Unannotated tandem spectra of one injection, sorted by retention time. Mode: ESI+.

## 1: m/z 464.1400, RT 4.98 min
tall: 447.101 | medium: 446.170 | short: 301.050 / 350.111 / 400.000 / 404.155 / 405.054 / 418.251 / 420.174 / 428.085 / 429.233 / 431.017 / 434.170 / 445.385 / 447.797 / 453.075 / 454.886 / 455.682

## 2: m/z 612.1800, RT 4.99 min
tall: 149.044 / 221.084 / 285.009 / 287.006 / 355.068 / 357.066 | medium: 91.057 / 167.055 / 223.080 / 239.094 / 281.052 / 286.008 / 299.060 / 301.057 / 346.973 / 356.069 / 402.981 / 420.992

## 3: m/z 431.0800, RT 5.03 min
tall: 320.899 / 343.000 | medium: 318.895 / 413.135 | short: 158.919 / 208.909 / 210.886 / 294.934 / 311.311 / 319.931 / 321.869 / 341.010 / 342.019 / 361.012 / 401.161 / 412.404 / 414.235 / 421.931

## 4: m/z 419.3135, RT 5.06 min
tall: 275.117 / 363.126 / 401.077 / 402.080 | medium: 127.069 / 293.222 / 389.212 / 403.010 | short: 265.231 / 291.100 / 321.266 / 359.243 / 375.077 / 377.928 / 383.206 / 384.158 / 391.934 / 410.023

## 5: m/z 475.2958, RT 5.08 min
tall: 419.204 | medium: 363.136 / 457.205 / 458.144 | short: 238.076 / 315.378 / 325.176 / 361.058 / 404.948 / 415.211 / 418.309 / 431.129 / 433.916 / 434.826 / 440.241 / 445.266 / 459.670 / 466.223

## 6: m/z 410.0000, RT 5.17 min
tall: 368.891 | medium: 295.974 / 315.940 / 349.883 / 367.902 / 386.851 / 392.134 / 392.980 | short: 252.065 / 275.963 / 316.930 / 321.946 / 333.827 / 349.129 / 352.100 / 380.121 / 391.401 / 393.818

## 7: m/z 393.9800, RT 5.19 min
tall: 352.874 / 376.106 | medium: 279.944 / 299.951 / 376.951 | short: 275.152 / 297.155 / 323.171 / 333.838 / 350.045 / 351.960 / 364.020 / 371.086 / 372.210 / 375.339 / 379.031 / 384.991 / 385.683

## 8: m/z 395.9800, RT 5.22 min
tall: 301.809 / 378.105 / 379.092 | medium: 282.020 / 307.190 / 319.786 / 353.931 / 354.918 / 361.136 / 377.364 | short: 325.175 / 336.070 / 352.106 / 355.947 / 360.272 / 366.228 / 373.840 / 386.847

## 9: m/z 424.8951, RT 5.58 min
tall: 158.900 | medium: 407.082 | short: 310.073 / 311.103 / 330.823 / 362.832 / 365.100 / 381.265 / 382.669 / 383.870 / 388.079 / 389.202 / 395.254 / 396.292 / 401.961 / 406.129 / 408.146 / 416.357

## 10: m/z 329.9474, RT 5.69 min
tall: 311.849 | medium: 288.903 / 312.901 | short: 163.055 / 215.075 / 215.978 / 252.089 / 253.082 / 253.979 / 255.164 / 283.213 / 286.132 / 288.048 / 294.092 / 295.170 / 299.134 / 306.937 / 320.873

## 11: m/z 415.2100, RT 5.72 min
tall: 119.037 | medium: 295.081 | short: 117.014 / 126.982 / 132.989 / 151.049 / 247.075 / 259.099 / 277.061 / 279.094 / 300.963 / 326.957 / 355.047 / 373.979 / 397.157 / 398.064 / 405.963 / 406.941

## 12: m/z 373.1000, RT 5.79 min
tall: 287.006 | medium: 91.057 / 285.009 / 286.010 | short: 93.054 / 109.100 / 111.044 / 148.065 / 149.044 / 186.968 / 187.095 / 268.996 / 270.974 / 283.049 / 301.056 / 355.201 / 357.066 / 371.421

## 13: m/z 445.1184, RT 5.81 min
tall: 359.027 / 398.855 | medium: 149.044 / 158.963 / 304.868 / 341.017 | short: 91.057 / 133.064 / 167.055 / 225.042 / 233.940 / 251.951 / 274.879 / 292.889 / 324.985 / 327.884 / 345.936 / 380.845

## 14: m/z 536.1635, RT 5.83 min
tall: 281.050 / 299.060 | medium: 149.044 / 344.975 / 415.034 | short: 167.055 / 221.083 / 223.063 / 225.042 / 239.094 / 324.886 / 326.964 / 341.017 / 359.027 / 376.885 / 395.856 / 418.872 / 489.844

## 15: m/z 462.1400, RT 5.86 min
tall: 291.938 / 362.908 / 386.876 / 402.961 / 444.024 | medium: 119.085 / 248.915 / 268.921 / 274.879 / 292.890 / 309.947 / 367.917 / 385.924 / 404.942 | short: 229.957 / 250.910 / 380.917 / 404.886

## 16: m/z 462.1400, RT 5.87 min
tall: 445.045 | medium: 367.837 / 420.908 / 444.001 | short: 119.085 / 347.779 / 369.055 / 385.900 / 402.029 / 402.985 / 419.815 / 426.214 / 427.242 / 432.242 / 438.932 / 439.836 / 445.894 / 452.993

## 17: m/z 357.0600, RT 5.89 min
tall: 287.006 | medium: 91.057 / 285.009 / 286.009 | short: 92.057 / 93.054 / 108.044 / 165.088 / 195.098 / 196.102 / 266.997 / 267.998 / 268.996 / 269.977 / 270.974 / 341.035

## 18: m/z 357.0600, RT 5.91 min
tall: 268.970 | medium: 266.967 / 267.932 / 287.070 / 339.174 | short: 134.999 / 206.948 / 241.136 / 242.087 / 285.174 / 286.104 / 296.885 / 315.992 / 321.181 / 325.120 / 337.060 / 340.111 / 341.107

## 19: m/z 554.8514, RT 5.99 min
tall: 460.847 | medium: 478.826 / 537.142 | short: 423.149 / 428.848 / 440.974 / 481.153 / 494.714 / 495.567 / 511.147 / 513.907 / 519.149 / 520.203 / 524.927 / 536.268 / 537.968 / 545.888 / 546.936

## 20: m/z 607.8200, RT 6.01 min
tall: 590.741 | short: 323.901 / 324.863 / 492.996 / 493.952 / 511.393 / 514.034 / 514.885 / 547.294 / 563.014 / 566.938 / 573.354 / 577.447 / 578.508 / 589.321 / 591.475 / 593.672 / 598.977

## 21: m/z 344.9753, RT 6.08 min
tall: 327.098 | medium: 326.077 | short: 231.126 / 247.198 / 250.881 / 256.234 / 268.922 / 273.176 / 283.288 / 285.155 / 299.189 / 301.347 / 304.015 / 309.266 / 313.107 / 328.053 / 328.921 / 335.905

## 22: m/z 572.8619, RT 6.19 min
tall: 555.117 | medium: 459.004 / 478.888 / 531.826 / 538.450 / 554.270 / 555.972 | short: 350.696 / 383.174 / 477.168 / 512.620 / 515.384 / 527.179 / 529.242 / 537.395 / 543.230 / 563.931 / 567.706

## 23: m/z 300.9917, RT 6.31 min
tall: 283.107 | medium: 199.063 / 200.076 / 201.044 / 203.107 / 282.301 / 284.091 | short: 193.142 / 195.114 / 227.105 / 240.218 / 241.061 / 255.186 / 256.170 / 260.195 / 265.185 / 273.122 / 291.992

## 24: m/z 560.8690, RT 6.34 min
tall: 158.919 / 542.643 / 543.366 / 544.046 | medium: 424.928 / 447.036 / 519.737 / 524.779 / 530.259 / 551.719 | short: 426.944 / 466.853 / 498.829 / 501.247 / 517.190 / 525.409 / 531.461 / 552.883

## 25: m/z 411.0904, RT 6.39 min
tall: 296.983 / 369.900 / 393.197 | medium: 367.121 / 369.073 / 394.119 | short: 237.044 / 265.067 / 311.214 / 317.060 / 336.985 / 351.032 / 375.180 / 381.291 / 383.098 / 387.900 / 392.341 / 402.252

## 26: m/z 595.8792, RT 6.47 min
tall: 108.044 | medium: 520.915 | short: 101.015 / 206.912 / 213.055 / 222.159 / 263.730 / 299.056 / 335.235 / 337.363 / 340.817 / 408.066 / 466.769 / 538.924 / 577.153 / 578.011

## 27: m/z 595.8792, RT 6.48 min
tall: 554.816 / 578.963 | medium: 572.865 / 578.273 | short: 481.177 / 481.953 / 501.907 / 503.016 / 536.030 / 551.390 / 552.276 / 555.506 / 560.401 / 561.284 / 565.332 / 577.410 / 586.182 / 587.098

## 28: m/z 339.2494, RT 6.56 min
tall: 211.084 / 269.124 / 321.173 | medium: 225.086 / 303.329 / 322.158 | short: 165.096 / 209.077 / 233.117 / 245.957 / 267.118 / 268.260 / 279.202 / 293.181 / 295.023 / 297.318 / 304.300 / 323.109

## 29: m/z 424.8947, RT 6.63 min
tall: 158.929 / 406.140 / 407.151 | short: 219.200 / 291.236 / 310.202 / 311.083 / 330.893 / 350.128 / 351.137 / 379.210 / 381.150 / 383.759 / 388.180 / 389.174 / 401.874 / 408.138 / 416.293

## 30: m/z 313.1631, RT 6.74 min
tall: 195.097 / 295.093 | medium: 255.117 | short: 199.061 / 205.016 / 211.078 / 225.206 / 237.163 / 239.150 / 253.061 / 257.154 / 267.219 / 269.123 / 271.083 / 272.022 / 281.183 / 285.189 / 296.110

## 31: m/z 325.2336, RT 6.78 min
tall: 255.112 | medium: 211.104 | short: 151.096 / 165.047 / 209.048 / 225.126 / 230.978 / 233.089 / 251.105 / 256.239 / 265.188 / 269.092 / 279.158 / 284.063 / 290.211 / 297.112 / 307.115 / 308.089

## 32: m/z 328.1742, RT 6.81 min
tall: 268.977 / 310.037 | medium: 153.069 / 233.035 / 251.046 / 287.006 / 310.064 | short: 117.038 / 165.087 / 166.092 / 228.093 / 229.099 / 234.038 / 267.993 / 309.060 / 310.139 / 310.947 / 312.938

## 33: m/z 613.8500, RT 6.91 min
tall: 572.815 | medium: 357.070 / 590.822 / 596.153 / 597.100 | short: 355.077 / 356.025 / 358.037 / 359.094 / 499.104 / 500.082 / 569.085 / 570.267 / 578.282 / 579.284 / 595.399 / 598.086 / 604.639

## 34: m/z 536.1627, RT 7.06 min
tall: 281.050 / 299.061 | medium: 149.044 / 344.975 / 359.027 / 415.035 | short: 91.057 / 167.055 / 221.084 / 223.062 / 225.042 / 239.094 / 283.029 / 326.964 / 341.017 / 355.070 / 460.951 / 520.917

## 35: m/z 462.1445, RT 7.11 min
tall: 445.112 | medium: 444.081 | short: 268.108 / 348.051 / 367.936 / 402.189 / 402.986 / 414.237 / 416.401 / 417.337 / 418.248 / 420.960 / 426.181 / 427.133 / 429.144 / 432.154 / 452.932 / 453.863

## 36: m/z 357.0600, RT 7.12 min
tall: 287.006 | medium: 91.057 / 285.009 / 286.009 | short: 92.057 / 93.054 / 108.044 / 165.088 / 166.093 / 263.044 / 266.998 / 267.999 / 268.995 / 269.978 / 270.975 / 340.037 / 341.036

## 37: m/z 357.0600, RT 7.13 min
tall: 268.967 / 339.146 | medium: 266.995 / 287.120 / 340.170 | short: 135.026 / 207.033 / 257.141 / 267.976 / 297.180 / 301.115 / 311.162 / 316.010 / 321.204 / 327.114 / 329.152 / 338.262 / 341.115

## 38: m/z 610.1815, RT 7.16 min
tall: 355.068 | medium: 221.083 / 285.008 / 299.060 | short: 91.057 / 149.044 / 167.055 / 225.043 / 239.094 / 266.999 / 268.977 / 281.050 / 344.974 / 373.078 / 400.983 / 415.035 / 418.993 / 425.323

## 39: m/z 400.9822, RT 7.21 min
tall: 383.217 | medium: 355.221 / 365.240 / 371.156 / 382.304 / 384.168 / 386.024 | short: 213.079 / 227.116 / 255.186 / 287.103 / 299.020 / 300.141 / 301.198 / 311.321 / 327.181 / 356.931 / 373.312

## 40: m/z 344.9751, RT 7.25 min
tall: 327.148 | medium: 326.195 | short: 239.086 / 249.013 / 250.801 / 285.136 / 289.109 / 299.149 / 301.160 / 303.982 / 309.208 / 310.138 / 313.171 / 315.120 / 317.178 / 328.153 / 328.923 / 335.931

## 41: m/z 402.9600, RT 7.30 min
tall: 385.135 | medium: 283.185 / 357.200 / 359.135 / 384.187 / 386.055 / 387.918 | short: 284.352 / 289.011 / 290.837 / 333.185 / 343.263 / 356.183 / 362.014 / 367.146 / 368.072 / 387.010 / 393.987

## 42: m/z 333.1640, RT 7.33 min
tall: 315.155 / 316.106 | medium: 196.090 / 213.082 | short: 239.063 / 255.035 / 259.116 / 263.110 / 273.058 / 277.198 / 287.108 / 289.090 / 291.129 / 292.020 / 297.155 / 300.915 / 305.130 / 314.360

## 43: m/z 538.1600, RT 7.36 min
tall: 149.044 / 281.050 / 283.047 / 299.060 / 301.057 / 417.032 / 460.949 / 521.916 | medium: 151.041 / 167.055 / 282.050 / 300.061 / 346.973 / 361.024 / 378.887 / 478.961 / 520.023 / 522.914

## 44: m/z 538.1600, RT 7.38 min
tall: 521.080 | medium: 505.110 / 520.142 | short: 281.013 / 282.067 / 283.007 / 299.120 / 477.886 / 496.707 / 497.789 / 502.246 / 503.279 / 514.915 / 515.905 / 519.501 / 521.759 / 522.922 / 528.977

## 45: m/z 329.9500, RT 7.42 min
tall: 311.169 / 312.139 / 313.082 | medium: 288.947 | short: 211.156 / 215.214 / 247.187 / 252.063 / 252.936 / 254.088 / 269.256 / 283.147 / 284.163 / 286.136 / 288.107 / 293.167 / 295.181 / 321.205

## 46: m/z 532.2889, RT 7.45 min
tall: 514.079 / 515.104 | medium: 418.136 / 445.233 / 497.141 / 502.413 / 504.245 / 516.048 / 523.087 | short: 411.104 / 450.197 / 472.223 / 488.581 / 491.923 / 496.153 / 501.768 / 505.298 / 523.919

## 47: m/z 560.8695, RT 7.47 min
tall: 543.193 | medium: 158.903 / 517.268 / 542.253 / 544.107 / 552.289 | short: 424.687 / 447.068 / 466.921 / 485.157 / 499.271 / 501.107 / 515.249 / 516.578 / 524.094 / 525.173 / 530.381 / 531.368

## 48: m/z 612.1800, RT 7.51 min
tall: 355.068 / 357.066 | medium: 221.083 / 285.008 / 287.006 / 356.068 / 534.971 | short: 149.044 / 158.964 / 223.080 / 239.094 / 281.050 / 286.009 / 299.061 / 301.056 / 402.985 / 420.988 / 595.940

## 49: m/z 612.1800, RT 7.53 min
tall: 355.043 / 357.041 / 595.170 | medium: 356.041 / 594.117 / 595.978 | short: 280.977 / 371.144 / 373.076 / 498.026 / 499.079 / 570.951 / 576.172 / 577.247 / 579.094 / 600.091 / 600.911 / 603.159

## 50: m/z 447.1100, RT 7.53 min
tall: 119.085 | medium: 120.088 / 133.064 / 149.059 / 150.062 / 361.025 | short: 121.092 / 134.068 / 135.079 / 149.045 / 151.073 / 158.964 / 221.150 / 227.033 / 233.151 / 251.159 / 343.016 / 359.027

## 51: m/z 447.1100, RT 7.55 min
tall: 429.179 / 431.071 | short: 119.008 / 120.099 / 151.025 / 174.888 / 279.137 / 333.077 / 343.092 / 401.183 / 403.200 / 405.955 / 411.304 / 417.275 / 419.192 / 428.215 / 430.079 / 438.527

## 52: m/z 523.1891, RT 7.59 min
tall: 506.167 | medium: 488.186 / 505.168 | short: 327.187 / 409.145 / 438.244 / 441.173 / 443.235 / 463.145 / 467.197 / 479.384 / 481.922 / 487.388 / 493.270 / 495.330 / 504.285 / 506.938 / 514.193

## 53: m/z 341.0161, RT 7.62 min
tall: 323.171 | medium: 322.193 / 324.169 | short: 171.135 / 211.158 / 239.213 / 251.100 / 270.154 / 271.155 / 281.245 / 285.257 / 295.087 / 297.246 / 299.176 / 305.256 / 313.244 / 324.979 / 325.941

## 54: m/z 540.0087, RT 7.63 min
tall: 462.927 / 480.938 | medium: 503.991 / 523.915 | short: 98.043 / 133.086 / 139.071 / 149.045 / 153.088 / 209.116 / 221.116 / 283.048 / 301.058 / 303.055 / 348.969 / 380.881 / 486.968 / 521.998

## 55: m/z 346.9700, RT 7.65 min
tall: 108.044 | short: 105.033 / 121.028 / 158.963 / 176.046 / 230.211 / 234.741 / 239.081 / 253.049 / 253.123 / 254.044 / 269.981 / 273.123 / 301.139 / 319.096 / 328.280 / 329.046 / 329.116

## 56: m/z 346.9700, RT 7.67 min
tall: 329.180 | medium: 230.181 / 298.239 / 299.231 | short: 108.003 / 210.089 / 211.180 / 231.196 / 253.143 / 273.193 / 291.286 / 301.206 / 303.161 / 311.116 / 319.060 / 328.283 / 330.111 / 338.326

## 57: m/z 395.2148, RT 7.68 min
tall: 395.214 | short: 151.071 / 165.088 / 181.953 / 209.122 / 214.217 / 217.063 / 233.149 / 245.150 / 281.166 / 325.196 / 337.193 / 354.230 / 358.227 / 359.192 / 367.067 / 377.134 / 384.133

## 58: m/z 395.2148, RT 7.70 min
tall: 377.161 | medium: 251.204 / 325.211 / 335.160 / 349.225 / 359.295 / 378.150 | short: 245.188 / 321.161 / 339.137 / 350.083 / 351.181 / 353.183 / 363.135 / 365.267 / 367.264 / 386.033 / 386.820

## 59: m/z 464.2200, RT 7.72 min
tall: 446.172 / 447.156 | short: 177.125 / 329.016 / 350.235 / 386.281 / 404.220 / 408.242 / 418.357 / 420.261 / 422.679 / 428.120 / 429.266 / 434.097 / 440.926 / 452.864 / 455.110 / 455.855

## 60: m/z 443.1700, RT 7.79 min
tall: 425.166 | medium: 119.016 / 158.912 / 279.071 / 293.068 / 309.020 / 413.266 | short: 132.994 / 251.037 / 295.116 / 297.104 / 383.233 / 397.251 / 401.819 / 407.217 / 424.352 / 426.198 / 434.872

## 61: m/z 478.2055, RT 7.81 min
tall: 436.817 / 443.076 / 460.116 / 461.211 | medium: 293.139 / 448.268 / 454.876 / 461.986 | short: 119.032 / 309.119 / 344.141 / 364.130 / 383.946 / 425.243 / 432.251 / 447.275 / 469.177 / 469.835

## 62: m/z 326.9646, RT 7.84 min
tall: 251.007 / 309.140 | medium: 233.153 / 281.136 | short: 133.021 / 174.962 / 221.215 / 253.195 / 256.213 / 257.200 / 269.234 / 271.103 / 283.192 / 285.176 / 291.128 / 297.206 / 308.179 / 310.115

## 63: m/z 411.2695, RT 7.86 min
tall: 393.183 | medium: 265.140 / 365.192 / 383.169 / 394.185 | short: 132.979 / 185.025 / 271.202 / 297.082 / 317.138 / 327.114 / 351.148 / 355.130 / 367.142 / 369.373 / 375.196 / 379.128 / 402.144

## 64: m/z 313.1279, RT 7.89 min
tall: 295.126 | medium: 149.008 | short: 129.126 / 195.116 / 205.183 / 239.303 / 241.005 / 253.098 / 255.209 / 257.115 / 267.227 / 269.115 / 271.163 / 277.111 / 281.226 / 283.074 / 285.258 / 296.128

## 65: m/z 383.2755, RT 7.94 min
tall: 269.141 | medium: 165.026 / 209.074 / 313.146 | short: 247.137 / 255.143 / 270.224 / 279.133 / 291.150 / 293.172 / 337.206 / 365.178 / 366.138

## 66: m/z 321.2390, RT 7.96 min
tall: 251.108 | medium: 303.090 | short: 169.097 / 221.141 / 223.177 / 227.052 / 233.135 / 247.177 / 252.043 / 261.162 / 275.148 / 277.127 / 279.198 / 285.140 / 291.215 / 293.229 / 304.164 / 311.871

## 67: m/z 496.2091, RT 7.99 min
tall: 479.215 | medium: 209.075 / 478.129 | short: 311.157 / 381.845 / 401.982 / 436.218 / 452.209 / 453.938 / 454.862 / 460.188 / 461.230 / 466.224 / 468.305 / 479.916 / 486.935 / 487.800

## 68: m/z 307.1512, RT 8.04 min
tall: 289.100 | medium: 237.252 / 251.052 / 279.112 | short: 129.066 / 207.122 / 209.070 / 219.177 / 233.141 / 235.127 / 245.112 / 247.143 / 249.156 / 261.146 / 263.195 / 265.181 / 271.228 / 290.142

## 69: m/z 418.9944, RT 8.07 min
tall: 363.076 / 401.137 | medium: 324.921 / 336.993 / 373.149 / 375.103 / 389.303 / 400.243 / 402.159 | short: 275.075 / 285.070 / 305.095 / 359.276 / 377.244 / 377.987 / 383.242 / 391.108 / 403.030

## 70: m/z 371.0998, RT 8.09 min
tall: 285.009 | medium: 91.057 / 355.069 | short: 149.045 / 165.088 / 167.055 / 233.149 / 266.998 / 268.977 / 281.050 / 299.061 / 301.115 / 339.037

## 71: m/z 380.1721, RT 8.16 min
tall: 299.016 | medium: 180.979 / 198.990 | short: 99.008 / 107.075 / 107.945 / 107.967 / 137.920 / 213.802 / 242.953 / 255.026 / 265.176 / 300.346 / 309.202

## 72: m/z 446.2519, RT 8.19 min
tall: 430.068 | medium: 428.137 / 429.138 | short: 119.096 / 120.094 / 175.012 / 335.180 / 341.078 / 342.066 / 364.084 / 373.111 / 400.194 / 402.211 / 411.237 / 418.232 / 431.186 / 437.132 / 437.991

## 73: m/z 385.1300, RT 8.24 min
tall: 165.088 / 220.972 | medium: 166.092 / 202.961 / 269.171 / 270.174 | short: 166.080 / 181.119 / 182.124 / 209.114 / 210.118 / 247.166 / 248.169 / 263.044 / 264.047 / 271.177 / 314.200 / 338.236

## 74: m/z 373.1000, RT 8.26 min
tall: 287.006 | medium: 91.057 / 187.096 / 285.009 / 286.009 | short: 93.054 / 109.101 / 111.044 / 125.060 / 149.044 / 169.086 / 195.137 / 268.994 / 270.974 / 283.263 / 301.057 / 357.066 / 362.948

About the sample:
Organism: Homo sapiens
MS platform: LTQ Orbitrap Velos
Preparation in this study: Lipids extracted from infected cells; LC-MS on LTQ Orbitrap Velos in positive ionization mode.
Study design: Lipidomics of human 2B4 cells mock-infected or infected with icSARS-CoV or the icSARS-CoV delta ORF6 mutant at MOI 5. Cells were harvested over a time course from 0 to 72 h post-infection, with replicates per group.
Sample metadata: strain: 2B4; dose: MOI 5; material: cells; time: 12 h post-infection; treatment: mock infection; method: lipidomics, positive ionization, LTQ Orbitrap Velos
Dataset: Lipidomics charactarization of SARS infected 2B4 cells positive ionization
